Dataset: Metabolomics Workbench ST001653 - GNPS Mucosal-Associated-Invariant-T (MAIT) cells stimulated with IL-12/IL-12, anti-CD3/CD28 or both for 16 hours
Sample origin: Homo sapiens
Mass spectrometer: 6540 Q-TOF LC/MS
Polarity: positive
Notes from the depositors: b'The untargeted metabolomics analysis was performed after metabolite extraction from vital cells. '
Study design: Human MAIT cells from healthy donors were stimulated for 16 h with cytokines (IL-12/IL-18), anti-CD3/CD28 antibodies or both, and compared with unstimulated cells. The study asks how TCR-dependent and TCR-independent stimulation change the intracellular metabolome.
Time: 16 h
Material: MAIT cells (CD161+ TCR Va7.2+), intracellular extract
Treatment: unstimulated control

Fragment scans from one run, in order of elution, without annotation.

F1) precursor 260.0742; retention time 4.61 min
69.0325;1.000
101.0693;0.886
84.9578;0.779
212.9381;0.670
230.8882;0.656
138.9602;0.585
96.0616;0.466
88.0736;0.463
220.8658;0.404
131.0008;0.365
253.7663;0.245
201.8797;0.205
103.0330;0.189
69.0542;0.154

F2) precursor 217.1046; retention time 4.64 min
84.9585;1.000
171.0312;0.494
98.9346;0.403
217.1060;0.368
197.8700;0.355
137.8501;0.201
85.9632;0.181
198.9311;0.174
118.9138;0.171
182.9957;0.081
83.0472;0.059
137.1030;0.037
85.0116;0.023

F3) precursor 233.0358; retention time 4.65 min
198.9298;1.000
98.9732;0.714
130.0619;0.713
85.0267;0.686
145.9094;0.524
216.8920;0.268
215.0848;0.187
223.8873;0.177
96.0127;0.171
169.9327;0.080
85.0527;0.077
84.9575;0.065
197.8956;0.065
130.1102;0.059

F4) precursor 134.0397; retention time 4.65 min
60.9855;1.000
92.8997;0.817
88.0127;0.440
119.0347;0.439
75.0025;0.147
88.0635;0.028
88.0519;0.022

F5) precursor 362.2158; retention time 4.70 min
136.0630;1.000
204.0829;0.684
80.9453;0.527
262.1277;0.282
324.8449;0.247
203.0331;0.224
199.0722;0.221
326.8462;0.218
301.7748;0.186
82.9430;0.069
204.1452;0.057
80.9720;0.049
201.0156;0.028
118.8828;0.023

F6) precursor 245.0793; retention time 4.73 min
101.9760;1.000
228.1606;0.990
148.9087;0.975
121.9905;0.723
144.9153;0.477
242.1545;0.342
206.9028;0.149
188.7777;0.144
91.0495;0.137
102.0070;0.071
228.2011;0.056
148.9414;0.040

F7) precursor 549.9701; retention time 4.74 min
136.0610;1.000
531.9529;0.464
458.8774;0.370
250.0913;0.284
441.6982;0.228
288.9186;0.209
533.0430;0.139
202.0671;0.133
438.1312;0.128
515.2324;0.111
473.7071;0.100
398.9022;0.093
414.8951;0.089
126.0279;0.087

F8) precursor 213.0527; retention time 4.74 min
95.0467;1.000
140.9156;0.922
140.9590;0.874
142.9322;0.365
154.0851;0.165
124.9173;0.151
163.9945;0.077
141.0083;0.044
95.1039;0.032
102.1195;0.028

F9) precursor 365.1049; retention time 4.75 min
90.9748;1.000
203.0501;0.680
279.3191;0.584
270.8125;0.527
274.8719;0.357
322.1386;0.325
326.8284;0.232
320.3249;0.198
322.8018;0.185
288.8237;0.180
250.9379;0.162
293.8421;0.117
342.8621;0.099
91.0026;0.093

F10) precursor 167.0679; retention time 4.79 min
84.9596;1.000
124.0685;0.147
92.9667;0.143
85.9639;0.057
85.1086;0.044
72.9355;0.036
124.9691;0.032
138.0168;0.027
136.9968;0.027
84.9956;0.025

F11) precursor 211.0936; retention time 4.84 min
96.9963;1.000
152.9800;0.508
96.9756;0.444
168.1378;0.410
96.9584;0.329
124.9626;0.310
110.9756;0.287
84.9606;0.273
97.9921;0.206
104.9570;0.111
153.0152;0.084
90.9467;0.081
172.0437;0.040
125.0063;0.039

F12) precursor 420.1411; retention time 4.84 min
366.2803;1.000
136.0628;0.815
113.0595;0.727
103.0198;0.418
385.7908;0.258
392.9784;0.138
360.0951;0.121
258.8294;0.112
103.0710;0.108
344.8499;0.103
259.1372;0.096
221.8931;0.069
196.8399;0.056
366.3704;0.056

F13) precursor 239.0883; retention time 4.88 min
194.9171;1.000
202.8265;0.760
138.9651;0.629
153.9121;0.513
205.0290;0.484
180.0099;0.323
113.9624;0.281
124.0048;0.228
130.0268;0.153
188.1629;0.115
202.9069;0.082
194.9748;0.075
232.1655;0.075
208.0909;0.070

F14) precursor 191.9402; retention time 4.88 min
134.8896;1.000
175.9208;0.753
151.9095;0.625
86.0581;0.593
133.9008;0.591
176.9174;0.482
131.0283;0.477
179.0886;0.425
72.9351;0.341
148.0632;0.267
153.9018;0.263
135.0928;0.252
129.0997;0.233
128.9042;0.225

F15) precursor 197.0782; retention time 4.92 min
84.9592;1.000
94.9639;0.867
158.9250;0.772
150.9625;0.761
156.9290;0.721
92.9633;0.386
85.9652;0.379
137.0267;0.361
193.1585;0.335
120.0799;0.225
140.9959;0.181
84.9849;0.125
122.9648;0.111
95.8824;0.091

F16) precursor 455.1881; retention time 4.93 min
455.1864;1.000
253.0914;0.998
107.9276;0.787
372.8534;0.749
384.7807;0.747
358.8484;0.505
164.0542;0.405
169.0223;0.144
402.4407;0.072
280.0985;0.053
253.1602;0.046
384.8652;0.041
253.1823;0.039

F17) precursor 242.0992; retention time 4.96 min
242.0973;1.000
184.1007;0.746
76.9259;0.476
174.8605;0.468
71.0506;0.466
121.0631;0.151
97.0265;0.131
224.0877;0.108
184.1391;0.069
174.9028;0.039
81.9391;0.034
184.1582;0.033
71.0870;0.028
184.1918;0.020

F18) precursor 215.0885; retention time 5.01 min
87.9431;1.000
142.1222;0.775
140.9096;0.771
101.0580;0.319
111.0412;0.298
113.0575;0.186
199.1598;0.050
87.9789;0.050
140.9711;0.036
142.1846;0.021
198.9255;0.021

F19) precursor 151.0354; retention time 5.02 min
68.9335;1.000
68.9817;0.731
96.9874;0.492
82.0138;0.442
69.9846;0.260
88.9933;0.260
91.0171;0.135
97.0132;0.050

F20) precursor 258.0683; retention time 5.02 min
198.9291;1.000
180.9170;0.723
198.1479;0.573
128.0043;0.539
129.8799;0.460
173.9384;0.444
141.9956;0.365
210.0412;0.350
83.9743;0.318
147.0755;0.300
242.1753;0.211
241.9908;0.143
243.8077;0.127
155.9979;0.108

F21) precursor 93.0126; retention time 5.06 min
79.0416;1.000
61.1590;0.500
60.9855;0.470
61.9281;0.394
61.4116;0.357
61.1420;0.354
61.2006;0.066

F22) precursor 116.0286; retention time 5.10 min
60.9852;1.000
75.0008;0.626
70.0633;0.604
72.9360;0.302
90.9034;0.284
86.0184;0.152
61.0170;0.076
90.0006;0.076
75.0279;0.054
70.1018;0.040

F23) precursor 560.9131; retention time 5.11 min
137.0642;1.000
560.9189;0.464
407.8472;0.374
470.7742;0.306
401.9850;0.270
427.6895;0.213
491.3118;0.203
458.7643;0.199
407.2910;0.188
232.0830;0.106
217.0761;0.104
534.9221;0.072
137.1150;0.068
407.4683;0.051

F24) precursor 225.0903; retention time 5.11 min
209.0439;1.000
138.9617;0.907
137.9633;0.811
195.9520;0.557
165.9096;0.483
103.0752;0.452
204.8088;0.406
86.9916;0.316
87.0440;0.226
146.9185;0.167
145.0411;0.141
209.0712;0.133
168.0852;0.116
139.0117;0.105

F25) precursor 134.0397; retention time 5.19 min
79.0528;1.000
118.9173;0.667
75.0017;0.499
84.9582;0.427
65.0131;0.425
102.9246;0.305
62.9982;0.304
119.0350;0.260
116.9395;0.258
128.9898;0.190
80.1042;0.105
79.0880;0.074
105.1108;0.051
117.0993;0.039

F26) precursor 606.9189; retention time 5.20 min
135.0536;1.000
136.0630;0.948
515.2581;0.746
501.6680;0.506
531.6344;0.500
510.8337;0.471
503.7747;0.452
129.8801;0.436
573.6507;0.421
561.9042;0.310
560.9188;0.211
556.2823;0.183
562.3500;0.172
553.7370;0.137

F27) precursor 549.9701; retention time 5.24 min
136.0604;1.000
179.0470;0.377
531.9614;0.336
421.0848;0.303
452.7508;0.259
474.6808;0.228
491.7909;0.200
378.8938;0.155
148.0617;0.137
457.1275;0.124
422.2914;0.120
475.7521;0.095
400.3506;0.089
458.2568;0.088

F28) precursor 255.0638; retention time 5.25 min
71.0854;1.000
84.9594;0.534
126.8766;0.410
90.9036;0.303
216.9364;0.192
140.9138;0.191
85.0208;0.151

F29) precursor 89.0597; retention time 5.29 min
62.9816;1.000
81.9387;0.920
72.9354;0.431
72.9500;0.068

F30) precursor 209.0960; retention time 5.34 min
120.9533;1.000
132.9044;0.690
166.9768;0.531
139.9617;0.502
89.0583;0.489
122.9683;0.413
136.0615;0.395
151.1210;0.391
152.8870;0.360
152.9757;0.314
132.9310;0.303
149.9031;0.191
190.9322;0.185
149.9665;0.088

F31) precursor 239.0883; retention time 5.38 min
239.0903;1.000
156.8649;0.953
84.9581;0.849
81.9603;0.293
116.1562;0.204
110.0955;0.147
149.9189;0.144
129.0330;0.115
199.1842;0.093
156.9217;0.056
207.8953;0.035

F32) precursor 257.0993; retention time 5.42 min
200.9143;1.000
86.0957;0.470
132.9689;0.301
153.9087;0.298
84.9583;0.292
207.8754;0.178
199.1800;0.099
239.7876;0.081
183.9941;0.052

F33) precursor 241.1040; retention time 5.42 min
221.8081;1.000
152.9014;0.993
218.8455;0.625
200.8545;0.542
222.9171;0.459
136.9285;0.396
74.9342;0.316
109.1084;0.165
175.1744;0.147
196.9393;0.126
199.1306;0.114
74.9480;0.108
200.8874;0.071
221.8878;0.064

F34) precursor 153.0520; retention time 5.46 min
134.8912;1.000
68.9950;0.829
85.9428;0.798
68.9305;0.435
122.9673;0.231
66.9310;0.214
70.9578;0.208
79.9439;0.096
68.9472;0.068
134.9408;0.028
69.0310;0.028

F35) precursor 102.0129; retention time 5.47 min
60.9863;1.000
62.9817;0.353
88.9935;0.109
61.0197;0.033

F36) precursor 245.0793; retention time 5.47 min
96.9358;1.000
191.0198;0.917
132.9037;0.686
94.0626;0.669
172.8602;0.316
167.2135;0.290
191.0541;0.141
132.9390;0.083
96.9692;0.069

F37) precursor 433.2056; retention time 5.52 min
259.7708;1.000
69.0326;0.727
370.7755;0.563
358.7614;0.486
372.8275;0.435
76.9263;0.432
289.0818;0.363
347.8495;0.280
329.8242;0.275
352.7705;0.159
155.0663;0.130
259.8192;0.116
378.8392;0.096
415.2491;0.090

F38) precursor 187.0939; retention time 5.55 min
101.9618;1.000
114.9466;0.843
134.8894;0.831
170.8694;0.718
72.9375;0.649
62.9344;0.625
130.9091;0.625
96.9600;0.594
88.9368;0.501
77.9849;0.161
104.0801;0.118
181.8913;0.101
134.9185;0.070

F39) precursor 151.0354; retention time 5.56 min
68.9823;1.000
70.9785;0.241
104.9585;0.185
64.9261;0.106
79.0561;0.081
66.0182;0.076
69.0166;0.053
69.9853;0.034
122.9686;0.027
69.0973;0.024

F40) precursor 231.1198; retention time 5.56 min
132.9031;1.000
70.0280;0.761
141.0201;0.380
84.9610;0.375
142.8760;0.354
154.9103;0.349
176.9723;0.343
161.9265;0.324
116.9634;0.292
136.9224;0.217
190.9433;0.108
181.7787;0.068
85.0673;0.066
70.0525;0.054

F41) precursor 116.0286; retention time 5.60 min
75.0006;1.000
60.9868;0.985
62.9814;0.681
87.0213;0.272
63.0114;0.045

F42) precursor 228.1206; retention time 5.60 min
156.8895;1.000
84.9597;0.619
135.9097;0.514
117.9914;0.417
184.0527;0.337
141.0475;0.288
85.9883;0.276
85.0380;0.185
182.9363;0.137
98.9616;0.106
196.9375;0.092
151.8341;0.062
98.9731;0.040
84.9988;0.027

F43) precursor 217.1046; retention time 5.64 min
217.1037;1.000
136.9314;0.582
113.0606;0.501
74.9316;0.500
139.8764;0.494
84.9587;0.391
90.9022;0.262
119.1067;0.173
142.9109;0.169
116.0063;0.165
137.1272;0.058
115.0090;0.054
113.0944;0.044
111.1119;0.038

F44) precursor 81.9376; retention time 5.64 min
81.9363;1.000
60.1291;0.135

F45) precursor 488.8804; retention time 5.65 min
177.0609;1.000
236.0651;0.997
235.0677;0.875
136.0630;0.630
269.2511;0.530
473.7503;0.363
272.2786;0.354
384.1369;0.351
386.8355;0.307
425.7507;0.299
386.8743;0.250
194.2393;0.213
301.8448;0.185
236.7788;0.093

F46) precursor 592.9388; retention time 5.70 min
469.7090;1.000
552.8322;0.920
516.2122;0.829
164.0576;0.769
136.0582;0.487
562.9211;0.486
452.7628;0.371
471.9533;0.346
475.8850;0.324
543.2013;0.220
388.1018;0.199
538.6702;0.199
422.8613;0.186
109.1048;0.162

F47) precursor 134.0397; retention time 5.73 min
94.8999;1.000
94.0359;0.661
92.8976;0.535
118.9196;0.459
60.9848;0.449
64.9966;0.427
88.0121;0.252
92.9246;0.066
61.0115;0.057
94.0623;0.057
94.9442;0.045
118.9630;0.037
65.9417;0.033

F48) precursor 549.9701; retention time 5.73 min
136.0589;1.000
531.9639;0.495
97.0277;0.461
378.8973;0.382
492.8305;0.340
250.0945;0.188
80.9473;0.184
426.2467;0.133
422.7368;0.114
279.0575;0.103
291.6984;0.099
115.9106;0.087
204.2022;0.064
532.0212;0.060

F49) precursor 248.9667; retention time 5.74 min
83.0479;1.000
84.9595;0.839
212.9463;0.798
207.9819;0.678
81.9966;0.658
96.0196;0.653
95.0164;0.578
208.9159;0.530
164.9230;0.395
198.9307;0.301
136.0614;0.268
198.9541;0.106
206.9768;0.074
208.0246;0.060

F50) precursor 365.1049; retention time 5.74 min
234.8795;1.000
249.8316;0.624
365.1037;0.609
149.8785;0.504
306.7650;0.419
271.8412;0.417
197.0111;0.301
347.8132;0.246
331.1065;0.229
303.0219;0.191
250.1658;0.177
249.9144;0.164
331.3076;0.064
270.8561;0.059

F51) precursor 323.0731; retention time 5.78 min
136.0619;1.000
264.8847;0.408
228.8504;0.232
144.9937;0.171
117.1000;0.130
178.1977;0.126
90.0728;0.122
259.9615;0.082
90.0805;0.065
178.1339;0.057
275.8353;0.039
145.1782;0.038
152.8098;0.029

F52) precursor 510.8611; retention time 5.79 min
437.7181;1.000
357.3175;0.939
280.0249;0.796
427.7658;0.560
395.2737;0.490
192.0777;0.339
101.9968;0.326
430.2997;0.303
443.8430;0.259
430.4167;0.209
315.9441;0.208
409.1819;0.165
283.2092;0.137
337.1879;0.102

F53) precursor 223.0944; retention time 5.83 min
137.9616;1.000
151.9238;0.917
152.9737;0.629
166.9792;0.526
118.9170;0.483
84.9591;0.466
138.9619;0.458
122.9112;0.418
112.9705;0.412
60.9567;0.410
141.9357;0.395
124.0225;0.366
69.0674;0.362
154.0771;0.344

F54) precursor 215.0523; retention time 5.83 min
113.0610;1.000
167.8583;0.595
198.9310;0.458
168.9982;0.350
144.9144;0.299
198.8836;0.220
97.9476;0.114
154.8887;0.026

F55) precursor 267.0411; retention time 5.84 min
118.0875;1.000
71.0838;0.777
212.8686;0.731
136.0596;0.675
179.0660;0.588
184.9032;0.562
70.9573;0.561
252.0324;0.502
253.1098;0.326
176.8827;0.267
131.9266;0.207
128.0707;0.169
250.8989;0.155
206.0914;0.091

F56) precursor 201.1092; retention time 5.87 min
62.0604;1.000
86.0987;0.864
114.9574;0.860
144.9444;0.586
166.9912;0.557
102.0900;0.514
96.9607;0.382
140.9549;0.263
129.9022;0.235
104.9553;0.175
154.9821;0.161
114.9886;0.104
167.8579;0.097
115.0156;0.061

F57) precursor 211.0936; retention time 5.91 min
70.9571;1.000
165.0036;0.884
84.9585;0.613
131.9298;0.606
165.0828;0.561
152.9008;0.545
138.9612;0.524
92.9626;0.390
164.8691;0.304
72.9332;0.297
156.0383;0.148
165.0298;0.144
155.1486;0.138
163.9636;0.128

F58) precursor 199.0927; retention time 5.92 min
102.0913;1.000
96.9609;0.803
140.9571;0.233
172.9198;0.222
134.0851;0.217
97.1197;0.215
136.8712;0.131
86.9148;0.082
102.1336;0.050
114.1067;0.044
162.0491;0.038
97.0031;0.022

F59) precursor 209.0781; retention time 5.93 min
149.9045;1.000
132.9034;0.495
130.8864;0.470
151.0045;0.425
138.9629;0.313
150.9112;0.307
101.0580;0.277
120.9507;0.176
194.0571;0.152
122.9667;0.081
157.9038;0.072
149.9378;0.070
101.0781;0.065
149.9579;0.053

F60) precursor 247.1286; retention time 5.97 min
128.8728;1.000
214.1220;0.554
144.9147;0.535
86.0935;0.533
190.9284;0.469
212.9476;0.406
208.9203;0.159
199.2536;0.152
114.0769;0.141
102.8630;0.123
189.1841;0.122
198.9255;0.120
70.0261;0.107
189.0653;0.099

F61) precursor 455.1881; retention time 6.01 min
455.1860;1.000
419.7061;0.432
402.7373;0.307
136.0605;0.193
441.0958;0.151
177.0658;0.143
298.8586;0.131
450.5004;0.097
359.7172;0.040
376.0454;0.036
357.9315;0.030
419.7991;0.030
145.8497;0.025
412.8991;0.023

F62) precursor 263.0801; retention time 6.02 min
131.0016;1.000
107.0499;0.968
118.0922;0.915
232.8700;0.867
96.9607;0.507
207.0571;0.443
233.8726;0.394
96.9894;0.090
107.0936;0.082
232.9414;0.049
207.0985;0.041

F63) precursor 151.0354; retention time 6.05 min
68.9824;1.000
66.0183;0.522
110.0075;0.426
69.0293;0.246
106.0639;0.233
67.9445;0.221
68.0150;0.169
67.0198;0.156
82.0110;0.144
135.0649;0.119
71.9327;0.099
84.9355;0.073

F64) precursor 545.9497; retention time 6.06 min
232.0819;1.000
136.0609;0.945
427.7487;0.864
361.7131;0.581
475.0527;0.419
205.1000;0.355
529.8578;0.346
435.8145;0.299
120.9974;0.252
216.9039;0.200
270.8654;0.196
205.1953;0.192
316.8477;0.170
410.8937;0.104

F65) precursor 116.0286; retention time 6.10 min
60.9851;1.000
68.9518;0.648
88.9825;0.444
70.0646;0.259
76.9269;0.080
70.0832;0.046
89.0135;0.037
68.9852;0.033

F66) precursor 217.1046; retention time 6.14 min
118.9206;1.000
136.9286;0.787
217.1055;0.774
150.9065;0.677
83.0476;0.484
70.9793;0.442
130.9324;0.442
129.0237;0.239
146.8686;0.130
171.0283;0.110
118.9701;0.095
71.0019;0.036
83.0757;0.031

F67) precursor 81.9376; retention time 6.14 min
81.9379;1.000
82.0231;0.121

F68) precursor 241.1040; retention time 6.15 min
224.9008;1.000
139.0021;0.702
155.0175;0.520
83.0512;0.346
199.8578;0.289
111.9685;0.213
171.8611;0.158
179.0450;0.108

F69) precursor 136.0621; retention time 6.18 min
136.0585;1.000
118.9180;0.802
81.9365;0.604
82.0647;0.485
102.9259;0.395
93.0432;0.345
92.0224;0.317
76.0185;0.075
82.0870;0.046
102.9685;0.043
93.0742;0.028
118.9625;0.023
82.1050;0.020

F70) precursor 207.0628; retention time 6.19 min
166.9568;1.000
153.0555;0.870
84.9576;0.774
120.9528;0.658
96.9942;0.445
150.9109;0.378
144.9150;0.312
136.0579;0.249
178.0769;0.125
120.9780;0.101
145.1098;0.077
74.9291;0.067
167.0111;0.048
153.1099;0.039

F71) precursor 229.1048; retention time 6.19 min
171.0610;1.000
97.0277;0.634
84.9578;0.611
172.9193;0.573
145.9087;0.486
182.9362;0.317
86.0976;0.270
110.0532;0.080
172.9575;0.064
98.9419;0.054
182.9673;0.054
97.0682;0.048
171.0962;0.045
85.0009;0.032

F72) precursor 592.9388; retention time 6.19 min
560.9113;1.000
232.0800;0.980
137.0643;0.633
531.9011;0.605
134.9995;0.467
136.0609;0.431
462.8728;0.358
231.0708;0.323
475.8857;0.259
562.9384;0.171
518.1343;0.161
296.7469;0.149
425.8512;0.149
535.7243;0.130

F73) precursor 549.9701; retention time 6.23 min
136.0619;1.000
512.6959;0.343
451.9861;0.186
447.2285;0.185
532.9942;0.171
250.0925;0.153
470.7089;0.150
514.9573;0.143
432.7021;0.141
401.7214;0.127
531.9607;0.127
376.2053;0.114
434.7218;0.091
414.7392;0.083

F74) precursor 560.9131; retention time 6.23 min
478.3482;1.000
136.0596;0.977
296.1622;0.756
527.7215;0.583
223.9609;0.298
288.9170;0.279
505.6876;0.169
483.7002;0.165
511.5358;0.140
398.8327;0.135
159.1165;0.109
296.2198;0.064
384.0072;0.058
136.1228;0.044

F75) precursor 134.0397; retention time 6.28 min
76.9958;1.000
118.9179;0.814
60.9853;0.664
86.0162;0.281
119.0326;0.205
92.9004;0.156
74.9585;0.141
75.9091;0.114
93.0367;0.111
77.0199;0.085
77.0388;0.039
93.0556;0.034
118.9805;0.032
62.9783;0.021

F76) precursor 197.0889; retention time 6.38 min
108.9596;1.000
79.9452;0.765
84.9620;0.567
81.0332;0.462
138.9628;0.431
116.9306;0.381
134.9167;0.229
132.9024;0.200
84.9360;0.169
109.0034;0.079
81.0560;0.055
84.9869;0.051
79.9847;0.035
85.0036;0.029

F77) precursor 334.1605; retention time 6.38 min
113.9607;1.000
97.0265;0.998
298.8510;0.973
240.8456;0.921
178.0674;0.898
158.0432;0.750
276.7843;0.444
252.8178;0.403
309.8215;0.294
299.2874;0.290
230.8699;0.217
283.1393;0.191
317.0582;0.179
249.8359;0.167

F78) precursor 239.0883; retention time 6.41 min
117.9590;1.000
164.9986;0.967
111.9587;0.904
177.0622;0.774
163.0204;0.589
99.0248;0.567
169.9138;0.469
178.0131;0.409
172.8577;0.344
198.9273;0.328
161.1727;0.171
110.9925;0.140
73.0895;0.131
221.9222;0.099

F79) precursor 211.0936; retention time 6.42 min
131.9271;1.000
84.9576;0.794
152.9804;0.788
87.0418;0.554
155.0847;0.548
207.7881;0.242
119.0346;0.221
141.1773;0.151
123.1095;0.055

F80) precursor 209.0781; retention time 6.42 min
126.9473;1.000
96.9354;0.498
133.1307;0.303
120.9729;0.291
97.8869;0.116
126.9940;0.082
148.1866;0.034
181.0992;0.029

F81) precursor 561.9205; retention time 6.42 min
537.2100;1.000
136.0614;0.538
447.9024;0.526
484.7038;0.454
448.1772;0.323
515.7571;0.232
352.9276;0.172
81.9696;0.172
448.3525;0.133
343.0753;0.114
181.2245;0.106
528.3614;0.102
542.7641;0.100
555.9409;0.074

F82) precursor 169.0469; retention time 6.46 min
88.9518;1.000
138.9083;0.860
94.9622;0.582
122.9683;0.571
104.9568;0.500
96.9489;0.490
152.9766;0.393
66.9386;0.287
95.0853;0.263
140.9504;0.168
89.9376;0.167
120.9511;0.101
88.9833;0.100
94.9884;0.067

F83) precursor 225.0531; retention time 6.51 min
123.0106;1.000
74.9305;0.370
140.9099;0.191
136.0229;0.085
211.9610;0.061
123.0727;0.034

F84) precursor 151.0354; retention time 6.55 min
68.9827;1.000
66.0176;0.243
111.0066;0.175
67.9334;0.161
84.9368;0.119
79.0540;0.103
90.9942;0.088
110.0068;0.077
98.9812;0.062
110.9743;0.053
69.0128;0.042
95.1141;0.031
64.9258;0.024

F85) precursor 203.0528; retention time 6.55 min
139.0315;1.000
169.9097;0.292
130.1657;0.226
146.0556;0.175
169.0866;0.156
139.0646;0.114
191.1412;0.110
146.0933;0.037

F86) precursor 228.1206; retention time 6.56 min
84.9578;1.000
156.8872;0.777
166.9982;0.664
174.1676;0.246
200.2539;0.242
63.9315;0.176
165.9646;0.154
166.0458;0.144
98.9280;0.061
156.9226;0.055
168.0511;0.054
84.9988;0.044

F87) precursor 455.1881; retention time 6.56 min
455.1912;1.000
110.9748;0.992
360.8135;0.942
358.8406;0.646
67.0544;0.627
374.7594;0.627
400.7553;0.525
420.8317;0.462
418.9749;0.401
281.0944;0.362
411.7708;0.357
112.0534;0.298
248.0813;0.296
380.1039;0.237

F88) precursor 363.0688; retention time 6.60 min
243.1223;1.000
136.0592;0.840
152.0579;0.778
203.0515;0.740
97.0255;0.701
70.0645;0.681
280.7718;0.651
323.8370;0.616
363.0670;0.603
262.1270;0.481
301.1412;0.411
261.1188;0.380
326.8453;0.343
129.1012;0.322

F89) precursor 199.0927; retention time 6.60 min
73.9300;1.000
132.9154;0.806
104.9554;0.794
154.8936;0.776
115.9768;0.604
85.0655;0.552
63.9296;0.378
141.9390;0.151
73.9724;0.077
104.9872;0.059
105.0014;0.039
132.9590;0.039

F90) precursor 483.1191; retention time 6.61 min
184.1706;1.000
160.9881;0.816
380.7278;0.610
131.0125;0.548
199.0705;0.518
136.0609;0.482
97.0280;0.455
166.1589;0.427
137.0641;0.391
447.9750;0.223
432.8655;0.209
424.7645;0.149
438.7319;0.148
370.3062;0.143

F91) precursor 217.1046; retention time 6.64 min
98.9930;1.000
198.8611;0.674
159.0464;0.668
134.9170;0.600
171.0235;0.542
113.9040;0.525
136.9277;0.419
199.1032;0.373
111.0394;0.366
198.9247;0.255
137.1029;0.186
199.0727;0.178
173.9334;0.122
178.8589;0.095
